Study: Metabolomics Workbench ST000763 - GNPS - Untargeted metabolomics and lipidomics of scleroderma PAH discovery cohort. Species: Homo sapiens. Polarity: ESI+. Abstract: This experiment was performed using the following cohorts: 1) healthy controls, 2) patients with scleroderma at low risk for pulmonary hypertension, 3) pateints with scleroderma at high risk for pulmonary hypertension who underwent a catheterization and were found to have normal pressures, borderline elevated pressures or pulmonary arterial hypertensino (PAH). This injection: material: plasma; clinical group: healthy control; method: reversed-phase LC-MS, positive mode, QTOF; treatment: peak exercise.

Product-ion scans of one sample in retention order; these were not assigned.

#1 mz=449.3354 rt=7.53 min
59.0634/137
162.9450/108
262.2508/83
410.3057/202
419.3122/1000
419.8137/66

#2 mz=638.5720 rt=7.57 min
337.2771/82
338.2742/211
339.2859/179
340.2911/176
341.2960/92
565.2466/55
603.5248/545
621.3048/213
621.5405/165
638.5654/1000

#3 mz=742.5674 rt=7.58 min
100.1130/1000
184.0740/254
337.2754/221
406.3091/84
502.3440/70
601.5383/129
683.4865/98
689.4910/115
707.5016/131
740.2313/110

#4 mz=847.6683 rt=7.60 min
184.0726/167
664.5938/142
760.5782/73
788.5758/435
789.6146/1000

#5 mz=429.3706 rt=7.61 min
88.1072/68
101.1172/24
137.0979/28
149.0914/39
163.1104/124
165.0896/294
219.1344/36
330.2065/29
411.3567/49
429.3682/1000

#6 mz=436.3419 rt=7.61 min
100.1095/85
149.0236/763
261.1566/61
335.2061/69
353.2680/71
391.2842/503
436.3481/1000

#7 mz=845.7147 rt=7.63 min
184.0736/183
787.6666/1000
845.7160/196

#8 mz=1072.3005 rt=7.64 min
341.0161/132
355.0679/342
371.1004/305
429.0948/230
445.1186/207
503.1080/163
519.1434/52
1037.2607/206
1037.2859/234
1072.2953/1000

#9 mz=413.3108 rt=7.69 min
100.1147/74
101.1091/26
162.9448/136
184.0741/30
222.0202/28
264.2697/106
301.1425/55
319.1964/13
404.3044/229
413.3105/1000

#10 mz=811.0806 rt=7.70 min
184.0715/190
626.5820/129
627.5898/616
750.5820/169
751.5785/1000
752.5856/76
808.5617/43

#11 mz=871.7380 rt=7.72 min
184.0727/144
813.6821/1000
871.7289/257

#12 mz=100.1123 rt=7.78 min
55.0580/1000
83.0878/718
100.1144/593

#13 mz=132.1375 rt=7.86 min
55.0376/32
58.0686/116
73.0432/73
86.0976/755
90.0934/35
100.1111/50
114.1304/86
115.0903/142
132.1388/1000

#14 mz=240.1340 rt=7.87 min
85.0424/367
127.0882/639
149.0243/94
156.0752/28
164.0845/42
180.0627/59
180.9805/30
198.0874/47
223.1452/115
240.1350/1000

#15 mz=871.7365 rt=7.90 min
184.0727/164
813.6819/1000
871.7274/189

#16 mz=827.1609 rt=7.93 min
184.0729/345
792.5676/19
797.6236/53
827.1549/1000

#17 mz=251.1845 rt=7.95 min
59.0532/48
149.0235/1000
150.0605/58
177.0534/240
209.1088/136

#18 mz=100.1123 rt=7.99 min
53.0424/43
55.0581/1000
83.0883/723
100.1147/588

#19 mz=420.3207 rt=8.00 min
162.9467/131
222.0217/118
264.2648/115
313.0098/170
321.1597/61
323.0061/61
325.0415/235
337.2042/62
411.3156/225
420.3167/1000

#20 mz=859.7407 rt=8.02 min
184.0729/169
801.6808/1000

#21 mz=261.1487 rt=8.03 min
98.9757/1000
99.9801/363
139.9999/735
141.0095/192
159.0000/168
159.0333/291
160.0351/259
200.0525/163
201.0731/425
220.1027/171

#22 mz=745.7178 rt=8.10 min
262.2524/90
264.2676/90
610.5894/91
628.6010/1000
646.6107/359
745.7157/273

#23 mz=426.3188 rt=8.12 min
83.0877/121
100.1136/1000
102.1277/49
162.9410/49
222.0216/43
339.2049/71
409.4009/117
417.3102/187
426.3148/751

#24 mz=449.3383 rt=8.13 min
59.0622/643
350.3400/128
350.3576/35
366.2126/126
419.3364/58
449.3342/1000

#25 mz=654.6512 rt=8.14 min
59.0618/911
88.1133/171
262.2631/262
353.3081/228
591.5843/591
594.5201/198
609.6027/1000
618.6292/403
619.5686/101
636.6315/409

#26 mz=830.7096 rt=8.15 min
184.0719/366
631.6226/86
632.6229/265
649.6295/90
650.6360/444
668.6514/539
772.6143/62
812.6893/1000
822.7213/70
823.6653/239

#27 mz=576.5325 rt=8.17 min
89.0603/29
127.1176/51
133.0858/88
165.1582/59
236.2402/70
541.5245/142
559.3605/108
559.3789/216
559.4924/144
576.5380/1000

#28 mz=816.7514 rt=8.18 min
124.9995/57
184.0723/1000
185.0751/404
798.6906/203
814.0925/85

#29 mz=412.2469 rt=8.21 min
55.0586/51
83.0888/138
100.1134/1000
412.2484/978

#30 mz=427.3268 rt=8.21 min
100.1120/18
118.9209/24
162.9450/130
222.0188/30
264.2692/92
295.2031/20
308.2191/21
406.3418/23
418.3214/189
427.3264/1000

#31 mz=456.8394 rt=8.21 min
162.9489/87
222.0237/49
264.2661/139
418.3185/167
418.8156/150
426.8160/84
427.3272/1000
427.8297/321

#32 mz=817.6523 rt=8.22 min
184.0731/1000
185.0762/378
186.0775/137
799.6960/102

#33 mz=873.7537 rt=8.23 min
184.0729/159
815.6996/1000
873.7504/159

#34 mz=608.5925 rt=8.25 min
236.2373/372
254.2475/51
572.5759/92
590.5867/1000
608.5960/250

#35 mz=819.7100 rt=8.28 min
184.0727/119
185.0755/37
186.0777/25
760.5535/6
760.5956/10
761.5873/113
801.6808/17
815.6959/16
816.7046/7
819.7036/1000

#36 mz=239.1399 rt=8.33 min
84.0496/73
105.0350/90
127.0503/115
127.0883/66
154.0844/116
155.0482/125
163.0743/194
169.0923/65
197.0910/342
239.1391/1000

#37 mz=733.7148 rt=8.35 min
184.0715/47
262.2527/167
598.5956/82
616.6012/1000
634.6103/321
733.7156/316

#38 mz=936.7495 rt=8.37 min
184.0742/69
851.6976/135
878.6995/1000
936.7460/252

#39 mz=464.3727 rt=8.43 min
74.0986/665
100.1080/112
343.0210/112
365.1815/95
425.3257/231
434.3338/1000
434.3739/78
434.8351/156
447.1103/158
464.3777/626

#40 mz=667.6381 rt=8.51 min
339.2920/113
340.2953/142
367.3201/128
368.3278/117
369.3406/122
370.3457/77
631.6179/86
632.5665/1000
649.6245/169
650.5769/89

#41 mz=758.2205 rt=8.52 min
147.0651/14
184.0730/34
221.0835/23
281.0518/125
341.0173/61
355.0709/52
415.0361/40
429.0875/81
503.1068/110
758.2173/1000

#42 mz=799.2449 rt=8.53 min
59.0647/76
100.1082/7
184.0771/92
658.6403/34
670.6039/17
760.5455/18
760.5727/18
769.1112/28
782.5748/28
799.2433/1000

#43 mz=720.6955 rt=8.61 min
59.0627/86
184.0729/20
579.5372/173
605.5460/9
618.6130/7
619.6171/56
621.6287/45
633.6406/26
644.6266/27
720.6950/1000

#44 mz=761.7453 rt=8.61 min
184.0732/255
185.0754/43
264.2685/129
278.2851/55
626.6231/93
644.6330/1000
662.6430/302
761.7487/248

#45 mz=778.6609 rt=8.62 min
100.1123/44
221.0476/76
461.2924/29
473.3309/133
661.6256/35
725.6130/40
743.6203/450
760.6420/19
761.6286/19
778.6630/1000

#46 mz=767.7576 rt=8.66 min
132.1383/251
308.2901/44
632.6310/61
650.6401/342
668.6533/1000
767.7568/530

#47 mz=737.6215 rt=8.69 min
59.0634/64
579.5359/58
619.6211/53
620.6261/208
632.6255/20
637.6271/21
638.6412/190
650.6476/48
702.5781/64
737.6163/1000

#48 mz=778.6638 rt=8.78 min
221.0464/162
461.2905/49
473.3281/244
661.6633/34
725.6074/63
743.6185/778
761.6290/91
778.6561/1000

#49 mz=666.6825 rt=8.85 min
59.0625/105
264.2723/44
266.2704/39
369.3564/55
551.5159/24
608.6247/23
630.6517/31
631.5540/130
648.6547/231
666.6842/1000

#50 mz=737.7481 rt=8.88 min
88.1132/360
264.2685/188
614.6217/79
632.6329/951
638.6430/78
650.6434/353
737.7456/1000

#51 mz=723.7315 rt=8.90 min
74.0979/112
88.1145/28
264.2699/62
608.5673/49
618.6082/32
632.6323/335
636.6573/34
650.6495/150
663.4525/24
723.7288/1000

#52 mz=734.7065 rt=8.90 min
184.0724/349
437.3592/124
517.4206/89
545.4700/102
601.5236/106
617.6450/250
633.6429/83
634.6451/240
635.6550/1000
717.5980/154

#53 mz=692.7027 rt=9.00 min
59.0625/74
291.1175/31
347.1782/94
348.1816/82
403.2351/87
404.2404/85
459.3060/45
460.3044/67
686.6393/31
692.7029/1000

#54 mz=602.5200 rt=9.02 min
88.0771/290
88.1129/1000
416.2434/86
417.2620/61
519.2938/55
537.2503/125

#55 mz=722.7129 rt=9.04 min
59.0634/116
268.2998/6
369.3509/17
605.6436/17
607.5658/12
622.6479/19
623.6515/105
646.6494/34
664.6614/7
722.7122/1000

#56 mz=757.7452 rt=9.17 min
83.0869/67
100.1129/758
697.5873/70
757.7411/1000

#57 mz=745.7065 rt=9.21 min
88.0772/276
88.1135/107
745.7106/1000

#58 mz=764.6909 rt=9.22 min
100.1136/146
343.2589/11
369.3524/43
579.5354/39
679.6174/8
681.6200/8
682.6282/69
702.6018/52
746.6802/19
764.6895/1000

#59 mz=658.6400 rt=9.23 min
360.3516/148
369.3539/47
640.6274/1000
658.6439/408

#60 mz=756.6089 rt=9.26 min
100.1137/101
184.0739/168
264.2649/25
337.2412/136
355.2513/18
365.1459/29
696.5842/391
721.6376/19
739.5503/31
756.6048/1000

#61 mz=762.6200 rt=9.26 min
184.0729/732
465.3926/1000
489.3939/383
491.4092/576
517.4260/636
545.4553/535
547.4710/674
573.4854/422
575.5029/411
680.6221/722

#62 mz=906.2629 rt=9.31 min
207.0320/12
221.0831/35
281.0502/40
341.0179/49
355.0685/114
415.0305/11
429.0880/174
503.1078/16
889.2220/13
906.2570/1000

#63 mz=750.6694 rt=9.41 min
88.1134/272
451.3802/128
477.3946/205
479.4095/147
493.4255/66
505.4306/98
521.4575/94
549.4878/1000
651.6840/185
732.7216/53

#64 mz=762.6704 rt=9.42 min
184.0731/284
463.3807/55
465.3932/52
489.3935/70
495.4410/53
549.4895/77
575.4999/67
577.5177/90
680.6168/59
762.6623/1000

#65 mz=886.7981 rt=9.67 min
575.5031/1000
601.5197/42
869.7231/265

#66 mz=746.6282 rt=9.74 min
102.1333/14
184.0721/127
574.4868/15
605.5421/10
688.5903/32
746.6279/1000

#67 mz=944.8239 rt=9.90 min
337.2747/121
339.2899/104
597.4879/96
599.5023/223
623.5032/1000
625.5184/491
645.4869/104
647.5019/141
649.5139/80
927.7427/351

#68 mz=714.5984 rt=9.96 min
159.1132/56
161.1317/45
367.3350/211
369.3504/1000
385.3439/235
714.6013/583

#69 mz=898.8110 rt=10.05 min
576.5061/274
577.5082/280
598.4903/399
599.4963/590
600.5057/457
601.5123/678
602.5215/459
603.5253/549
625.5084/216
881.7490/1000

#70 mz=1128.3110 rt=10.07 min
221.0835/30
281.0510/34
341.0142/13
355.0710/104
369.1204/13
429.0885/120
503.1080/37
577.1245/13
1111.2803/17
1128.3151/1000

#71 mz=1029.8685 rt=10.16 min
100.1126/47
175.1357/59
200.2411/40
576.4952/70
661.4663/96
663.4822/69
865.7648/41
894.7286/42
994.8647/44
1029.8584/1000

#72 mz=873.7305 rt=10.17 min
573.4866/437
574.4896/635
575.5005/795
576.5037/1000
577.5174/309
578.5201/478
599.5014/677
600.5046/942
602.5200/484
856.7438/987

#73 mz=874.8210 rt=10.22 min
574.4917/513
575.4984/793
576.5073/569
577.5138/1000
578.5233/816
579.5258/865
600.5078/655
601.5123/983
603.5265/258
857.7522/809

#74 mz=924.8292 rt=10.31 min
313.2555/192
339.2898/193
575.5035/108
577.5184/711
601.5200/312
603.5338/1000
625.5181/995
627.5344/173
651.5343/753
907.7753/844

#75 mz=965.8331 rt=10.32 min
59.0631/49
879.7466/12
880.7435/271
905.6934/16
965.8273/1000

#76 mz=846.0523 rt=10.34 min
264.2749/139
547.4645/599
548.5721/400
549.4849/1000
828.8246/983

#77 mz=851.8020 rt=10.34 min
550.4891/220
551.4949/425
552.4989/546
553.5098/457
554.5131/314
576.5065/469
577.5092/1000
578.5134/935
579.5239/270
580.5251/265

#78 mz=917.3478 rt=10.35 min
611.8790/198
612.8835/1000
613.8903/731
614.8947/128
917.3425/921

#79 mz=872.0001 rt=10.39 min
572.5677/1000
574.4985/845
574.5923/650
576.5130/494
598.4894/639
600.5071/456
601.5173/673
772.7675/572
854.7180/544
854.8357/592

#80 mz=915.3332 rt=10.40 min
609.8668/57
610.8736/494
611.8802/524
612.8860/339
613.8918/131
915.3333/1000

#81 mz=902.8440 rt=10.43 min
579.5250/218
600.5051/221
601.5132/478
602.5209/819
603.5255/1000
604.5371/623
605.5400/694
628.5360/197
629.5405/282
885.7798/552

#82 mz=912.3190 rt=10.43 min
591.5276/106
607.8539/166
608.8603/219
609.8599/138
609.8779/71
610.8724/159
611.8790/109
612.8770/68
894.8579/108
912.3098/1000

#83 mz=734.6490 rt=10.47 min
88.0765/324
88.1148/48
184.0729/112
369.3516/86
370.3499/27
717.7393/18
734.6429/1000

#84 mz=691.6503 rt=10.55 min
369.3515/784
370.3552/1000

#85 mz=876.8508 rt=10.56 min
265.2527/67
575.5012/270
577.5157/1000
579.0935/50
579.5278/212
603.5313/903
605.5423/119
859.7732/152
873.9993/40

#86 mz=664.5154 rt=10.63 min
369.3493/1000
552.3323/45
629.5377/54

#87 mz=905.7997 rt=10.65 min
575.5016/227
576.5060/416
603.5285/345
604.5344/655
605.5385/923
606.5461/1000
607.5576/326
608.5629/450
631.5607/179
632.5671/326

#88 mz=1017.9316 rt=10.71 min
369.3517/346
918.9036/28
935.7946/14
957.7470/24
959.8064/29
1017.9324/1000

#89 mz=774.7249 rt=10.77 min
55.0583/69
100.1135/1000
184.0729/695
345.2098/145
346.2200/305
369.3536/90

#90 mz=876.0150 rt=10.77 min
575.5021/431
576.5038/1000
577.5168/369
578.5192/725
601.5165/498
602.5211/863
603.5287/135
604.5280/113
858.7414/88
858.7878/128

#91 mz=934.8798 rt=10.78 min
603.5257/17
604.5380/54
605.5411/59
606.5472/18
607.5449/15
632.5657/18
633.5707/45
634.5818/113
635.5877/103
934.8694/1000

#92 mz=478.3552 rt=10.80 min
88.0765/104
88.1130/1000

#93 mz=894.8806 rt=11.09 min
579.5339/508
607.5654/1000

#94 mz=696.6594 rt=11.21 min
369.3510/1000
397.3803/52
581.5403/720
696.6617/333

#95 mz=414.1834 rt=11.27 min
88.0778/128
88.1134/1000
100.1126/54
102.1267/196
267.1260/43
302.1391/60
378.9235/198
395.9503/47
396.9417/51
414.1869/281

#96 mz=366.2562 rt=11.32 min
88.1129/601
201.0464/97
223.1089/59
279.0934/1000
331.2516/41
366.2575/281

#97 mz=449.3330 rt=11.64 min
59.0628/484
350.3427/55
366.2045/26
449.3387/1000

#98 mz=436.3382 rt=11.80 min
88.1138/112
149.0231/428
167.0348/65
271.9735/64
279.1639/73
353.1984/92
377.1828/79
391.2851/414
394.1991/60
436.3412/1000

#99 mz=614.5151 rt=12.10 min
83.0874/15
100.1128/219
281.0146/43
295.0327/18
563.3443/50
579.3720/53
579.5298/22
597.3845/22
597.4506/14
614.5170/1000

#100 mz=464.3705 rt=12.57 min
74.0983/763
88.1117/36
341.0188/32
343.0138/133
429.0904/43
431.0879/89
447.1159/156
464.3737/1000

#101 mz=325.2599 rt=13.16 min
84.0820/102
88.1130/1000
223.1100/195
238.1546/204
242.1481/96
242.1859/109
264.9838/148
266.1866/90
283.1752/167
325.2596/681

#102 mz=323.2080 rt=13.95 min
84.0818/51
98.9758/64
104.9932/150
159.0314/67
222.1212/63
240.1552/54
240.1656/60
262.9819/1000
281.1596/78
323.2098/519

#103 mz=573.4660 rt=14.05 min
59.0637/235
261.1135/61
455.2177/16
513.1729/23
573.4653/1000

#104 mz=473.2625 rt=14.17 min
59.0637/153
325.0002/23
368.9470/26
368.9709/23
378.9189/68
385.0199/64
412.9727/26
413.2669/188
455.9638/37
473.2632/1000

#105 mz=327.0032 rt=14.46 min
98.9851/1000
152.0620/189
174.9924/639
215.0259/248
228.0946/82
233.0375/109
251.0010/618
251.0465/159
266.9912/84
327.0075/962

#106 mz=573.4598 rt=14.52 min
59.0629/228
88.1144/10
183.1825/17
261.1110/31
455.2228/22
513.1895/29
513.2764/14
573.4659/1000

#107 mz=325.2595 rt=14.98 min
84.0827/102
88.1130/1000
222.9744/105
223.1088/231
238.1534/175
242.1883/98
264.9881/181
266.1919/103
283.1735/139
325.2605/797

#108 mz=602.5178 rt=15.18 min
88.0770/417
88.1133/1000
537.2626/51

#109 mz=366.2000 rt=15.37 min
88.1132/410
201.0456/116
223.1082/55
279.0931/1000
366.1990/346

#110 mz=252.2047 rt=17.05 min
102.1285/138
109.0407/133
126.0667/352
151.0862/212
168.1130/507
169.0980/154
210.1250/136
210.1602/448
235.1689/907
252.2063/1000

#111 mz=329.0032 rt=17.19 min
98.9850/951
174.9923/377
176.9897/210
181.0509/84
246.9576/48
250.9987/170
252.9983/407
262.9808/55
329.0067/1000

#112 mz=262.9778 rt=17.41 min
101.0085/142
101.9494/254
104.9933/1000
142.9748/140
143.0182/136
143.0553/204
162.0092/171
180.9769/153
203.0806/172
203.1141/282

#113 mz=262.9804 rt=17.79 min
82.9992/85
101.0088/87
101.9497/68
104.9927/409
143.0189/89
143.0553/191
203.0316/90
203.0776/120
203.1138/200
262.9816/1000

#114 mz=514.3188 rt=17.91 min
83.0822/19
88.1156/16
100.1124/83
119.0842/39
135.0794/24
415.2046/199
415.2316/14
514.3156/1000

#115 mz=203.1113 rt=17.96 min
82.9988/1000
98.0961/60
101.0095/610
101.9511/57
111.0055/44
128.9519/120
143.0190/208
143.0542/848
162.0335/67
203.1125/301

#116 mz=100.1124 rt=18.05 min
55.0577/1000
83.0875/684
100.1139/515

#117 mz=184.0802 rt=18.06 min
82.9989/1000
101.0069/439
101.1095/167
124.0234/659
142.9383/100
143.0210/100
143.0569/647
184.0806/508

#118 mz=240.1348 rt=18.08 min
85.0420/276
127.0879/606
139.0910/67
156.0794/44
163.0735/45
180.9735/62
198.0800/83
198.1275/120
223.1177/74
240.1356/1000

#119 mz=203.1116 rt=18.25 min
82.9992/1000
83.0271/44
101.0096/417
143.0224/369
143.0555/763
161.0736/46
162.0360/62

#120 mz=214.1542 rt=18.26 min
84.0829/53
85.0416/232
113.0349/329
127.0878/453
155.0820/451
172.1040/109
172.1456/66
197.1294/1000
214.1559/944
